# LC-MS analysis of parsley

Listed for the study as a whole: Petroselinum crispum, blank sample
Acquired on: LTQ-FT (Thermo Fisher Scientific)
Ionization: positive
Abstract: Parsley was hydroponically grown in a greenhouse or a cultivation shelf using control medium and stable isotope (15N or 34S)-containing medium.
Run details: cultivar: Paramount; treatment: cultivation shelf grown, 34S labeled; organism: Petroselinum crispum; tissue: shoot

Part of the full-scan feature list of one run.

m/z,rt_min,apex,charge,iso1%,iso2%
813.209,46.30,8.7e4,-,-,-
697.360,46.30,6.1e4,-,-,-
417.175,46.30,6.0e4,-,-,-
699.263,46.30,2.8e4,-,-,-
846.066,46.36,3.1e4,-,-,-
560.758,46.36,2.8e4,-,-,-
1120.604,46.42,4.9e4,-,-,-
614.742,46.42,4.5e4,-,-,-
594.997,46.42,4.0e4,2,66,-
669.249,46.42,3.0e4,-,-,-
1486.913,46.47,8.5e4,-,-,-
610.564,46.47,2.9e4,-,-,-
519.592,46.47,2.8e4,-,-,-
694.085,46.47,2.7e4,-,-,-
119.036,46.47,2.5e4,-,-,-
560.321,46.52,3.9e4,-,-,-
594.964,46.52,3.6e4,2,69,-
636.274,46.52,3.5e4,-,-,-
225.097,46.52,2.7e4,-,-,-
690.118,46.52,2.5e4,-,-,-
594.897,46.52,2.0e4,-,-,-
843.420,46.56,7.2e4,1,46,-
595.032,46.56,5.3e4,-,-,-
1122.352,46.56,4.5e4,-,-,-
503.317,46.56,4.1e4,-,-,-
562.070,46.56,3.7e4,-,-,-
249.206,46.56,3.0e4,-,-,-
520.466,46.56,2.8e4,-,-,-
727.214,46.56,2.3e4,-,-,-
594.927,46.56,2.0e4,-,-,-
959.673,46.61,4.6e4,-,-,-
198.185,46.61,3.2e4,-,-,-
615.225,46.61,2.4e4,-,-,-
595.425,46.61,2.4e4,-,-,-
465.140,46.68,8.8e4,-,-,-
523.347,46.68,7.5e4,-,-,-
475.216,46.68,7.3e4,-,-,-
673.221,46.68,4.7e4,-,-,-
1120.614,46.68,4.3e4,-,-,-
492.242,46.68,3.2e4,-,-,-
520.721,46.68,2.3e4,-,-,-
438.233,46.74,1.6e5,-,-,-
418.280,46.74,9.2e4,-,-,-
857.403,46.74,8.1e4,-,-,-
421.206,46.74,4.0e4,-,-,-
618.265,46.81,1.7e5,-,-,-
339.092,46.81,8.2e4,-,-,-
635.271,46.81,7.8e4,-,-,-
510.256,46.81,3.8e4,-,-,-
737.228,46.87,9.2e4,-,-,-
477.139,46.87,8.2e4,-,-,-
508.239,46.87,5.2e4,-,-,-
509.129,46.87,4.4e4,-,-,-
1215.300,46.93,7.5e4,-,-,-
476.249,46.93,4.9e4,-,-,-
843.432,46.93,3.8e4,-,-,-
785.265,46.99,7.9e4,1,46,-
609.347,46.99,7.6e4,-,-,-
696.304,46.99,2.5e4,-,-,-
436.216,46.99,2.3e4,-,-,-
479.117,47.04,1.1e5,-,-,-
695.291,47.04,3.0e4,-,-,-
862.465,47.04,2.4e4,-,-,-
409.209,47.04,2.2e4,-,-,-
451.087,47.09,1.9e5,1,22,-
395.191,47.09,1.2e5,-,-,-
769.386,47.09,9.1e4,-,-,-
793.252,47.09,7.2e4,-,-,-
697.161,47.09,5.8e4,-,-,-
499.182,47.09,3.9e4,-,-,-
559.204,47.09,3.6e4,-,-,-
584.210,47.09,3.3e4,-,-,-
375.155,47.15,1.8e5,-,-,-
667.151,47.15,9.9e4,1,24,-
459.149,47.15,4.0e4,-,-,-
823.262,47.23,1.4e5,-,-,-
525.363,47.23,1.2e5,1,32,-
649.253,47.23,3.2e4,-,-,-
721.120,47.23,2.2e4,-,-,-
434.202,47.29,9.7e4,-,-,-
399.165,47.29,7.7e4,-,-,-
723.139,47.29,6.5e4,-,-,-
857.402,47.29,4.9e4,-,-,-
425.092,47.29,3.7e4,-,-,-
417.174,47.29,2.7e4,-,-,-
1083.255,47.36,1.2e5,1,58,-
931.441,47.36,8.0e4,-,-,-
855.383,47.36,7.6e4,-,-,-
480.489,47.36,2.3e4,-,-,-
693.275,47.43,8.3e4,-,-,-
701.275,47.43,7.8e4,-,-,-
464.248,47.43,5.1e4,-,-,-
681.165,47.50,1.8e5,1,25,-
522.224,47.50,1.6e5,-,-,-
462.235,47.50,4.0e4,-,-,-
655.174,47.55,1.6e5,-,-,-
452.118,47.55,1.4e5,-,-,-
507.183,47.55,9.2e4,-,-,-
321.082,47.59,1.7e5,-,-,-
514.286,47.63,7.8e4,-,-,-
518.091,47.63,3.9e4,-,-,-
653.055,47.73,4.1e4,-,-,-
519.113,47.78,1.7e5,-,-,-
517.718,47.78,1.4e5,-,-,-
650.882,47.78,1.3e5,-,-,-
562.952,47.78,1.1e5,-,-,-
562.073,47.78,1.0e5,-,-,-
651.432,47.78,9.9e4,-,-,-
967.415,47.78,9.0e4,-,-,-
651.963,47.78,6.6e4,-,-,-
518.838,47.78,5.8e4,-,-,-
520.715,47.78,5.6e4,-,-,-
847.065,47.78,5.5e4,-,-,-
694.280,47.78,3.0e4,-,-,-
130.234,47.85,1.1e5,-,-,-
651.474,47.85,8.7e4,-,-,-
563.832,47.85,7.3e4,-,-,-
610.570,47.85,5.4e4,-,-,-
654.327,47.85,4.7e4,-,-,-
519.211,47.91,1.3e5,-,-,-
964.825,47.91,1.3e5,-,-,-
671.967,47.91,5.6e4,-,-,-
650.472,47.91,5.0e4,-,-,-
650.185,47.91,4.6e4,-,-,-
650.393,47.91,4.3e4,-,-,-
518.463,47.97,9.0e4,-,-,-
523.348,48.03,1.4e5,-,-,-
1301.796,48.09,5.7e4,-,-,-
198.185,48.09,3.0e4,-,-,-
541.228,48.13,9.8e4,-,-,-
686.206,48.13,6.4e4,-,-,-
746.097,48.13,6.0e4,-,-,-
609.350,48.19,4.4e4,-,-,-
721.196,48.25,1.3e5,-,-,-
399.165,48.30,8.4e4,-,-,-
677.022,48.30,7.6e4,-,-,-
291.134,48.30,4.8e4,-,-,-
417.175,48.36,9.1e4,-,-,-
518.087,48.41,5.7e4,-,-,-
677.279,48.41,4.1e4,-,-,-
1143.281,48.46,1.7e5,1,52,-
481.136,48.52,5.8e4,-,-,-
502.263,48.52,5.8e4,-,-,-
680.911,48.69,6.6e4,-,-,-
681.422,48.69,6.1e4,-,-,-
681.469,48.69,5.0e4,-,-,-
136.237,48.69,4.8e4,-,-,-
451.121,48.75,1.1e5,-,-,-
680.956,48.75,9.9e4,-,-,-
682.051,48.75,8.7e4,-,-,-
1120.608,48.75,8.0e4,-,-,-
467.095,48.81,1.8e5,-,-,-
614.742,48.81,8.6e4,-,-,-
1124.114,48.81,8.5e4,-,-,-
249.060,48.81,7.4e4,-,-,-
1125.869,48.81,6.9e4,-,-,-
612.644,48.81,6.7e4,-,-,-
563.833,48.81,6.2e4,-,-,-
681.989,48.81,5.7e4,-,-,-
523.348,48.88,2.1e5,-,-,-
614.334,48.88,1.7e5,-,-,-
964.822,48.88,1.3e5,-,-,-
516.975,48.88,1.0e5,-,-,-
561.197,48.88,8.4e4,-,-,-
1127.643,48.88,8.1e4,-,-,-
747.092,48.88,8.0e4,-,-,-
673.218,48.88,7.2e4,-,-,-
519.588,48.88,4.7e4,-,-,-
962.249,48.94,9.8e4,-,-,-
1070.350,48.94,8.7e4,-,-,-
748.640,48.94,8.6e4,-,-,-
701.279,48.99,1.3e5,-,-,-
1122.365,48.99,7.0e4,-,-,-
679.478,48.99,5.7e4,-,-,-
695.290,49.04,1.0e5,-,-,-
521.332,49.09,1.1e5,-,-,-
518.462,49.09,5.2e4,-,-,-
1165.289,49.22,1.7e5,-,-,-
464.247,49.22,5.7e4,-,-,-
693.276,49.29,1.4e5,1,34,-
1387.308,49.29,9.9e4,-,-,-
659.271,49.29,4.3e4,-,-,-
513.161,49.29,3.8e4,-,-,-
607.164,49.35,1.2e5,-,-,-
435.128,49.35,5.8e4,-,-,-
775.107,49.35,2.8e4,-,-,-
671.967,49.35,2.1e4,-,-,-
995.301,49.41,1.3e5,-,-,-
504.281,49.41,8.6e4,-,-,-
697.364,49.41,4.2e4,-,-,-
455.119,49.41,4.0e4,-,-,-
565.155,49.48,1.5e5,1,31,-
545.202,49.48,8.7e4,-,-,-
669.407,49.48,3.6e4,-,-,-
609.348,49.63,1.5e5,1,28,-
317.196,49.63,1.2e5,-,-,-
649.250,49.63,6.6e4,1,35,-
339.092,49.63,6.4e4,-,-,-
685.398,49.63,5.3e4,-,-,-
295.102,49.63,4.5e4,-,-,-
595.165,49.63,4.2e4,-,-,-
654.166,49.63,3.6e4,-,-,-
466.265,49.70,1.7e5,-,-,-
713.323,49.70,1.5e5,-,-,-
535.108,49.70,5.1e4,-,-,-
464.251,49.70,3.5e4,-,-,-
521.332,49.78,1.5e5,-,-,-
523.347,49.78,3.4e4,-,-,-
553.155,49.85,2.1e5,-,-,-
597.253,49.85,1.1e5,-,-,-
967.429,49.85,4.5e4,-,-,-
483.244,49.85,4.4e4,-,-,-
683.384,49.92,1.5e5,1,29,-
419.191,49.92,7.5e4,-,-,-
483.186,49.98,1.3e5,-,-,-
1200.276,49.98,5.3e4,-,-,-
610.566,49.98,3.1e4,-,-,-
1169.262,50.03,2.1e5,1,53,20
1255.262,50.03,1.9e5,1,54,-
1285.271,50.03,1.7e5,1,66,-
755.405,50.03,1.4e5,1,37,-
559.144,50.03,1.0e5,1,32,-
614.058,50.03,7.7e4,-,-,-
560.322,50.03,3.4e4,-,-,-
741.203,50.09,1.1e5,-,-,-
561.197,50.09,3.8e4,-,-,-
518.965,50.09,2.8e4,-,-,-
483.134,50.16,1.8e5,-,-,-
459.222,50.16,1.2e5,-,-,-
665.203,50.16,7.4e4,-,-,-
395.096,50.16,4.0e4,-,-,-
464.247,50.16,3.9e4,-,-,-
1122.354,50.16,3.5e4,-,-,-
630.296,50.24,2.0e5,-,-,-
537.217,50.30,1.6e5,-,-,-
407.082,50.30,5.3e4,-,-,-
593.183,50.30,4.1e4,-,-,-
587.197,50.30,2.4e4,-,-,-
566.159,50.37,4.5e4,-,-,-
225.096,50.37,2.7e4,-,-,-
635.270,50.43,5.9e4,-,-,-
609.349,50.50,1.5e5,-,-,-
696.216,50.50,5.2e4,-,-,-
681.365,50.50,3.5e4,-,-,-
339.092,50.57,2.1e5,-,-,-
512.270,50.57,1.9e5,-,-,-
442.263,50.57,5.2e4,-,-,-
393.160,50.57,3.0e4,-,-,-
501.144,50.64,2.1e5,-,-,-
483.134,50.64,2.0e5,-,-,-
654.297,50.64,1.4e5,-,-,-
637.271,50.64,8.2e4,-,-,-
1285.295,50.64,4.9e4,-,-,-
199.029,50.64,2.1e4,-,-,-
423.165,50.69,2.1e5,-,-,-
1120.601,50.69,3.9e4,-,-,-
595.167,50.69,2.8e4,-,-,-
763.244,50.73,8.9e4,-,-,-
607.332,50.73,7.0e4,-,-,-
676.280,50.73,5.3e4,-,-,-
517.163,50.73,3.0e4,-,-,-
627.244,50.78,7.9e4,-,-,-
677.028,50.78,4.1e4,-,-,-
596.255,50.78,3.3e4,-,-,-
199.988,50.78,2.0e4,-,-,-
1225.399,50.83,1.6e5,1,75,-
709.270,50.83,9.7e4,-,-,-
818.212,50.83,7.0e4,-,-,-
555.264,50.83,7.0e4,-,-,-
765.303,50.83,6.0e4,-,-,-
693.164,50.83,5.1e4,-,-,-
753.385,50.83,4.5e4,-,-,-
500.270,50.83,3.4e4,-,-,-
847.079,50.83,2.7e4,-,-,-
403.195,50.88,6.4e4,-,-,-
843.097,50.88,5.9e4,-,-,-
644.074,50.88,5.2e4,-,-,-
579.242,50.88,5.1e4,-,-,-
385.185,50.88,3.7e4,-,-,-
560.320,50.88,3.7e4,-,-,-
421.207,50.93,2.0e5,-,-,-
483.243,50.93,7.5e4,-,-,-
1124.132,50.93,4.3e4,-,-,-
525.233,50.93,4.1e4,-,-,-
1023.266,50.93,3.8e4,-,-,-
480.489,50.93,3.1e4,-,-,-
1199.270,50.99,1.6e5,1,47,16
611.217,50.99,9.4e4,1,29,-
644.066,50.99,6.5e4,-,-,-
1229.274,50.99,5.5e4,-,-,-
643.063,50.99,3.4e4,-,-,-
483.724,50.99,2.3e4,-,-,-
779.203,51.05,1.5e5,-,-,-
610.234,51.05,1.1e5,-,-,-
495.148,51.05,6.0e4,-,-,-
841.401,51.05,5.9e4,1,43,-
667.244,51.05,2.4e4,-,-,-
571.133,51.05,2.4e4,-,-,-
468.211,51.12,5.2e4,-,-,-
460.181,51.18,1.3e5,-,-,-
443.155,51.18,1.2e5,-,-,-
425.144,51.18,1.0e5,-,-,-
995.299,51.18,6.7e4,1,41,-
407.133,51.18,3.8e4,-,-,-
647.276,51.18,2.9e4,-,-,-
476.176,51.26,1.0e5,-,-,-
459.149,51.26,6.8e4,-,-,-
541.249,51.26,6.3e4,-,-,-
769.382,51.26,6.1e4,-,-,-
649.246,51.26,4.2e4,1,40,-
497.106,51.26,4.1e4,-,-,-
675.262,51.26,3.1e4,-,-,-
588.276,51.36,1.0e5,-,-,-
529.236,51.36,7.9e4,-,-,-
607.333,51.36,7.5e4,-,-,-
635.271,51.36,3.2e4,-,-,-
391.283,51.36,2.3e4,-,-,-
767.205,51.45,9.0e4,-,-,-
695.291,51.45,8.2e4,-,-,-
787.210,51.45,3.9e4,-,-,-
198.185,51.45,2.8e4,-,-,-
914.495,51.53,9.2e4,-,-,-
769.222,51.53,4.7e4,-,-,-
634.261,51.53,2.6e4,-,-,-
631.201,51.61,1.4e5,-,-,-
693.278,51.61,1.1e5,-,-,-
642.214,51.61,4.0e4,-,-,-
683.380,51.61,3.7e4,-,-,-
719.218,51.68,7.4e4,-,-,-
659.265,51.68,3.7e4,-,-,-
521.330,51.68,2.3e4,-,-,-
519.212,51.74,6.2e4,-,-,-
719.338,51.74,5.8e4,-,-,-
967.424,51.74,4.4e4,-,-,-
1124.112,51.74,4.2e4,-,-,-
610.565,51.74,3.3e4,-,-,-
487.326,51.74,2.8e4,-,-,-
449.192,51.74,2.7e4,-,-,-
452.197,51.80,2.0e5,2,39,-
902.379,51.80,1.7e5,-,-,-
656.327,51.80,1.6e5,2,71,-
265.092,51.80,1.6e5,-,-,-
887.425,51.80,1.4e5,1,80,-
427.145,51.80,1.3e5,-,-,-
444.211,51.80,1.2e5,-,-,-
871.453,51.80,1.1e5,1,48,-
463.194,51.80,1.1e5,1,50,-
663.304,51.80,1.1e5,-,-,-
868.944,51.80,1.0e5,-,-,-
875.923,51.80,9.9e4,-,-,-
447.219,51.80,6.6e4,-,-,-
273.123,51.80,5.9e4,-,-,-
587.290,51.80,5.5e4,-,-,-
525.163,51.80,5.4e4,-,-,-
324.207,51.80,5.0e4,-,-,-
675.750,51.80,4.2e4,-,-,-
748.645,51.80,4.1e4,-,-,-
563.837,51.80,3.0e4,-,-,-
518.837,51.80,2.6e4,-,-,-
873.431,51.85,1.6e5,1,44,-
1045.244,51.85,1.3e5,-,-,-
478.150,51.85,9.7e4,-,-,-
281.109,51.85,7.3e4,-,-,-
479.156,51.85,6.0e4,-,-,-
673.226,51.85,3.4e4,-,-,-
560.324,51.92,3.8e4,-,-,-
523.219,51.92,2.2e4,-,-,-
699.287,52.00,1.1e5,-,-,-
407.081,52.00,5.4e4,-,-,-
747.094,52.00,3.8e4,-,-,-
317.196,52.00,3.0e4,-,-,-
449.238,52.07,1.8e5,-,-,-
315.086,52.07,3.6e4,-,-,-
559.144,52.07,2.1e4,-,-,-
429.139,52.15,1.2e5,-,-,-
446.165,52.15,5.8e4,-,-,-
483.244,52.15,4.1e4,-,-,-
198.185,52.15,3.2e4,-,-,-
698.180,52.15,2.5e4,-,-,-
531.253,52.31,2.1e5,-,-,-
249.206,52.31,2.9e4,-,-,-
819.309,52.40,1.3e5,-,-,-
518.463,52.40,2.4e4,-,-,-
641.149,52.49,1.7e5,-,-,-
921.294,52.49,3.4e4,-,-,-
569.241,52.49,3.3e4,-,-,-
923.317,52.49,2.4e4,-,-,-
518.840,52.49,2.1e4,-,-,-
781.218,52.58,1.9e5,-,-,-
724.181,52.58,3.4e4,-,-,-
503.249,52.66,3.4e4,-,-,-
637.176,52.74,2.1e5,-,-,-
783.233,52.74,1.8e5,1,46,-
658.289,52.74,6.2e4,-,-,-
562.074,52.74,3.0e4,-,-,-
843.098,52.80,4.2e4,-,-,-
691.258,52.80,3.2e4,-,-,-
605.112,52.80,2.9e4,-,-,-
466.264,52.87,6.7e4,-,-,-
449.238,52.87,3.9e4,-,-,-
